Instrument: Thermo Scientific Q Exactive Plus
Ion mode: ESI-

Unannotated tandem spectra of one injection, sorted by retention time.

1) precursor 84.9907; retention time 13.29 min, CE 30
70.4726:100 77.5876:83

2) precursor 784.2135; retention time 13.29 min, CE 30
61.9884:7 84.0090:100 559.1293:8 579.1370:8 707.7369:5 733.0770:5 735.7976:5

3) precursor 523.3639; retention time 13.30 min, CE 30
67.9008:24 73.9062:3 83.0503:4 189.9255:3 193.0884:3 241.2179:3 257.1777:3 281.7709:3 288.9240:3 337.1744:3 479.3770:7 505.3564:6 523.3673:100

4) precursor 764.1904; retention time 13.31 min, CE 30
84.0090:100 559.1141:9 579.1203:7

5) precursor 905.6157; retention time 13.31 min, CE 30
78.9590:5 196.0383:10 255.2327:100 256.2366:12 452.2777:82 453.2813:13

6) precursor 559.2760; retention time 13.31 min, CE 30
52.0377:8 78.9590:47 140.0114:11 161.9941:7 190.9581:7 196.0379:100 234.0171:7 236.0302:39 299.8904:7 474.2597:57

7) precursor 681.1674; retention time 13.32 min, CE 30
68.7518:100 81.3876:36 97.4374:54 97.4426:42 123.2405:32 177.7941:35 320.4844:32 681.1642:52

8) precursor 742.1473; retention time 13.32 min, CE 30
61.9883:100

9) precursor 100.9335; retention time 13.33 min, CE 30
51.0371:100 54.0166:87 54.3182:83 66.1254:76 68.9258:83 73.4393:88

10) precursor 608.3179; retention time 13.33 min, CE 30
112.9855:100

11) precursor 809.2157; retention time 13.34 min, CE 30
78.9588:16 249.2106:16 263.1253:18 623.1381:24 643.1535:21 809.2144:100

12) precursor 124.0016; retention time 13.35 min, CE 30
59.9813:18 66.1940:17 68.1919:15 83.7303:13 97.4404:100 109.4500:16

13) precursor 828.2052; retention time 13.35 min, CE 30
84.0090:100 603.1231:8 623.1224:14 643.1362:6 771.9171:5

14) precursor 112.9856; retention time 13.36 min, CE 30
53.5119:99 55.9917:87 60.0733:95 60.1790:100 72.6969:85 74.3495:95 102.6846:99

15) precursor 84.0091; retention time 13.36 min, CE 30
50.0852:76 70.5091:100

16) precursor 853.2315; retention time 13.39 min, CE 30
61.9882:61 143.0816:51 262.1952:57 282.7968:68 283.2293:61 315.0646:70 500.8155:69 707.7929:57 759.4271:77 853.2253:100

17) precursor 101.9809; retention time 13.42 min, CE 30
50.0443:92 51.0434:83 65.0558:79 68.9861:75 69.9835:84 76.0920:74 77.0685:87 78.9753:95 80.0342:73 88.8713:77 91.0725:87 92.8635:100

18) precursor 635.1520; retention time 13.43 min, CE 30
56.0788:41 61.9884:66 84.0091:100 167.9052:42 250.7265:47 580.7125:52 592.4466:53

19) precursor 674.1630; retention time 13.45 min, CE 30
57.9756:6 67.9807:17 67.9847:5 84.0090:100

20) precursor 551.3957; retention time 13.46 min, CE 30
129.0927:2 152.9957:3 160.1949:2 314.9314:2 382.1477:2 415.7683:2 502.1473:2 533.3770:11 551.3952:100

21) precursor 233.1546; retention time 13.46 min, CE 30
233.1059:1 233.1545:100 233.2033:1

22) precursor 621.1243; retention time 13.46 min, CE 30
125.9139:71 135.8376:71 286.2409:84 341.0346:92 361.0591:75 409.9900:98 569.0490:100

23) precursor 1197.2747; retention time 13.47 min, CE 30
86.9802:72 384.3241:87 464.4185:79 727.9297:73 752.3016:85 817.2270:84 916.7291:100 1169.4908:85

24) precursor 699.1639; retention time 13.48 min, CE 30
61.9883:30 84.0091:100 193.8405:20 204.8022:17 467.0917:23

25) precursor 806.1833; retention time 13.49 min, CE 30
61.9884:100

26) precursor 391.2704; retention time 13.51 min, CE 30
59.0138:4 61.0292:1 72.9931:10 75.0085:1 101.0243:18 155.1439:4 157.1596:1 223.0117:1 255.2319:2 345.2790:2 391.2741:100

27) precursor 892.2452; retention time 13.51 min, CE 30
66.9184:5 84.0091:100 117.9767:5 294.3563:5 687.1394:13

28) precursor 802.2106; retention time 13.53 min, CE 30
57.9756:7 68.0776:12 84.0090:100

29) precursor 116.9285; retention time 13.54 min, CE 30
61.8776:100 63.6625:80 64.6722:84 71.7837:98 76.0039:86 79.8301:87 80.2108:94 97.4389:91 100.9104:90 104.8495:89

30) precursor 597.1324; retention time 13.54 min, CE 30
96.9595:70 529.3508:100

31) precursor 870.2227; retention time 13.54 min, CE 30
61.9883:100

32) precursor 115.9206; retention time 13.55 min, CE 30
70.4754:100 79.9980:65 88.4632:81 112.8857:69

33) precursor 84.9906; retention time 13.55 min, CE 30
70.4713:100 81.1483:65

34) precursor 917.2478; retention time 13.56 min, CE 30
63.9080:20 114.8716:21 331.9438:22 387.1195:23 473.7389:22 751.1706:57 821.8612:26 917.2469:100

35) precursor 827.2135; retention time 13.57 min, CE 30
84.0088:100 283.0841:32 390.8844:39 405.6544:45 441.0290:33 449.8228:38 456.4534:33 567.8918:37 674.8579:40

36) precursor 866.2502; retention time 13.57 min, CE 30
84.0091:100 101.8666:8 137.9612:8 167.8695:10 298.7358:8 535.3362:9

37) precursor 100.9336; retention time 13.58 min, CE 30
53.1288:19 68.2908:100 97.4396:69

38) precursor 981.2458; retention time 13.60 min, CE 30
126.1164:26 131.0142:27 358.3690:29 795.1801:62 815.1890:49 882.6781:32 981.2325:100

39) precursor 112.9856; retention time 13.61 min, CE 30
57.8978:17 70.5457:17 88.3410:18 97.4379:100 97.6192:21

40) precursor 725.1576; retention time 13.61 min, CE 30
61.9882:31 67.8806:100 78.9270:14 104.8551:14 275.7814:16 443.2788:16 464.5056:15 509.5341:19 513.0933:19 599.1210:20 725.1577:90

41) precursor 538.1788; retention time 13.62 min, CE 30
61.9882:5 69.9010:5 74.0248:5 79.9572:10 84.0090:100 255.2336:13 435.1501:35

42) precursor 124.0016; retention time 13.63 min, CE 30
58.1571:24 59.1253:21 63.5400:20 83.4938:21 87.8298:19 87.9675:21 94.2841:20 97.4373:100 97.4440:43

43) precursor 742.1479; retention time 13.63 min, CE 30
61.9883:100

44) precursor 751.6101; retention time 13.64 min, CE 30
84.0089:8 222.8259:8 375.2903:100 452.5091:7 742.0443:6

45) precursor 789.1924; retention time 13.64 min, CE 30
67.9295:83 97.1171:11 237.1055:13 348.1203:15 397.0472:13 769.1783:18 772.6651:20 789.1933:100

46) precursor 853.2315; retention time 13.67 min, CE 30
364.8685:22 534.4275:24 544.1342:22 581.1022:27 707.1362:26 853.2303:100

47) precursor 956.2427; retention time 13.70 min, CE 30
70.6382:7 76.2167:5 84.0090:100 89.3499:5 90.5671:4 111.3009:5 207.4612:5 220.0833:5 273.0138:5

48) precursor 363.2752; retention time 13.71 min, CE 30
67.9721:100 115.1336:13 165.0558:23 251.8713:15 317.2704:31 319.2644:15

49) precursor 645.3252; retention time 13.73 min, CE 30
78.9590:80 96.9692:11 152.9958:33 159.1437:4 171.0063:66 553.2813:10 645.3255:100

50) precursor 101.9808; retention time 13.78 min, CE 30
52.2339:90 54.3857:93 57.6971:93 60.0799:92 63.2007:88 97.4379:100

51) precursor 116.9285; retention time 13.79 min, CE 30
54.5465:91 65.2219:96 70.1049:99 79.2554:97 81.3825:100 104.9030:90

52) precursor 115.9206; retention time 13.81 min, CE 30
51.8376:73 70.4704:100 73.7101:81 103.8342:60

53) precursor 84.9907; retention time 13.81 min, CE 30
51.8702:30 56.5558:38 56.8276:30 66.2102:30 67.8756:73 67.8787:100 67.8818:59 69.9255:31

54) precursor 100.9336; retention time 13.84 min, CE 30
57.2816:100 69.0072:95 81.8244:94 89.4360:96

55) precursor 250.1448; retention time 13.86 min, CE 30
250.0903:1 250.1445:100 250.1988:1

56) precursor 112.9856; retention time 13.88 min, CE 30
56.2795:93 60.5192:86 70.6352:100 82.5198:91

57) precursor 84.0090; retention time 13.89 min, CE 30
53.6340:98 56.6497:100 63.6279:90

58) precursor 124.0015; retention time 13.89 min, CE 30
54.4616:12 67.0705:11 67.8822:100 97.4390:50

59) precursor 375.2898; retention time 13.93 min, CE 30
375.1908:1 375.2114:1 375.2900:100 375.3900:1

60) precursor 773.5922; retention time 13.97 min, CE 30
67.9259:39 243.7400:6 325.6847:6 375.2898:82 376.2938:7 512.3918:6 773.5912:100

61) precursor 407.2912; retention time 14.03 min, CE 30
56.9122:6 68.0709:50 84.0090:100 98.9026:7 110.9828:8

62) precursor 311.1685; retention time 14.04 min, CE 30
183.0118:13 311.1684:100

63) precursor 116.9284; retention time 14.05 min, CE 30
57.2193:86 66.2071:82 71.2651:100 86.9035:96

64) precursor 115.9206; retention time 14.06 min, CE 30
56.4327:16 68.0334:57 68.0375:100 97.4400:75

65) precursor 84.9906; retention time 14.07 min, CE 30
67.4128:55 70.4682:100

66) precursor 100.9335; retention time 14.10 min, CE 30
57.9931:79 64.3938:100 73.5904:88 74.0808:85 90.7327:92

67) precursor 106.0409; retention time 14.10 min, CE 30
63.7194:29 68.6028:100 71.6329:30 97.4369:39 97.4420:51

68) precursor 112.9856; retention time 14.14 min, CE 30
55.4873:43 57.4963:47 59.4341:45 62.0602:50 65.3118:47 68.5639:52 69.5291:100 69.5322:50 70.4301:55 93.9966:59 97.4405:74 111.0707:53

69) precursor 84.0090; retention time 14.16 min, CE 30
52.0463:52 54.9428:58 71.3400:59 84.0090:100

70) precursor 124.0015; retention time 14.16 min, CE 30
57.0505:88 86.0130:87 86.8957:89 106.9269:100

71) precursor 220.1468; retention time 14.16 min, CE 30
84.9908:3 112.9848:1 125.0248:1 205.1231:10 220.1469:100

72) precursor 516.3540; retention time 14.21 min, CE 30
67.9035:15 67.9096:21 84.0090:100 169.2191:8 173.0948:7 300.0753:8 393.9414:8 462.3171:9

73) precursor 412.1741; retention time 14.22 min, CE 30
67.8806:98 109.0974:9 121.0294:41 305.1757:28 345.1673:83 363.1813:13 389.1591:100

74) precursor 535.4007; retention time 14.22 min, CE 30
67.9741:16 120.9539:2 152.9964:2 223.1726:3 467.3166:9 491.4125:4 517.3890:8 535.3995:100

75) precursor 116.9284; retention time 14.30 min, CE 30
50.9583:81 52.9307:76 54.0732:70 58.0244:77 59.9968:100 60.0443:96 62.0498:84 72.1009:73 88.0890:70 91.1130:95 92.1187:77 93.8785:95 114.0374:79 115.0505:83

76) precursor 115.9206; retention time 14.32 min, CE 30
52.9170:86 75.0562:100 76.9953:78 104.8817:84

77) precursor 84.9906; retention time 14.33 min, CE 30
55.3494:44 57.8643:38 63.9613:38 68.5910:100 68.5948:79 71.4538:39 71.5543:46 71.5588:44 76.4774:49

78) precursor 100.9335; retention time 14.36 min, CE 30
56.5943:91 73.3658:99 73.4340:100

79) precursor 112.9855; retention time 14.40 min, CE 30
52.5201:17 68.3401:100 73.2522:16 82.3098:17 91.6856:19 97.4399:51

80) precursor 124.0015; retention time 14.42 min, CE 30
52.0819:55 65.8129:55 88.7553:73 97.4412:100 110.7560:62 113.7097:70

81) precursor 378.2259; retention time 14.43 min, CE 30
72.9928:5 112.9855:12 269.2120:98 270.2157:5 271.2288:8 291.1979:5 309.2047:82 311.2202:100 353.1942:43 355.2098:94 356.2133:4

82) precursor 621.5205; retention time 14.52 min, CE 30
58.0565:14 70.6341:11 84.0089:100 89.3684:10 99.5951:12 143.7728:12 184.5260:12

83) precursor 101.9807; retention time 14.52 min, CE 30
51.0587:71 55.7142:68 70.0157:100 81.2950:63 89.3220:64

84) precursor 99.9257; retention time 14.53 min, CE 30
60.1942:1 68.4407:2 68.4446:2 68.8149:1 79.8443:1 87.1173:1 96.6057:1 97.4388:3 99.9256:100

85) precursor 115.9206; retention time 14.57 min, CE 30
51.7122:20 60.2184:18 65.6773:18 68.3875:100 97.4403:53 101.7164:19 108.9022:19

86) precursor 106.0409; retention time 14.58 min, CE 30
50.0425:17 62.2616:21 68.1181:35 68.1220:100 80.0266:17 92.2154:20 97.4388:74 100.0167:19

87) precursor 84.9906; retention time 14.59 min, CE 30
50.7434:74 54.3771:70 56.2918:68 56.9409:79 62.1649:70 70.4647:100 73.9042:75

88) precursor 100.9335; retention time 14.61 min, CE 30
54.4136:76 59.5856:74 60.2726:65 63.7098:71 78.0183:100 85.1494:94

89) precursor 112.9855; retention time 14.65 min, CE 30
58.2087:100 71.7306:85 81.1318:91 83.7122:89 88.5734:95 109.7357:98

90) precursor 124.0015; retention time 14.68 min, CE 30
50.0229:18 50.5115:19 62.5237:16 68.3794:100 77.6354:18 97.4362:21 97.4415:32 98.5250:19 111.5241:17

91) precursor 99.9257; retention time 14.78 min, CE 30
60.0574:1 66.0474:1 72.9929:1 99.9257:100
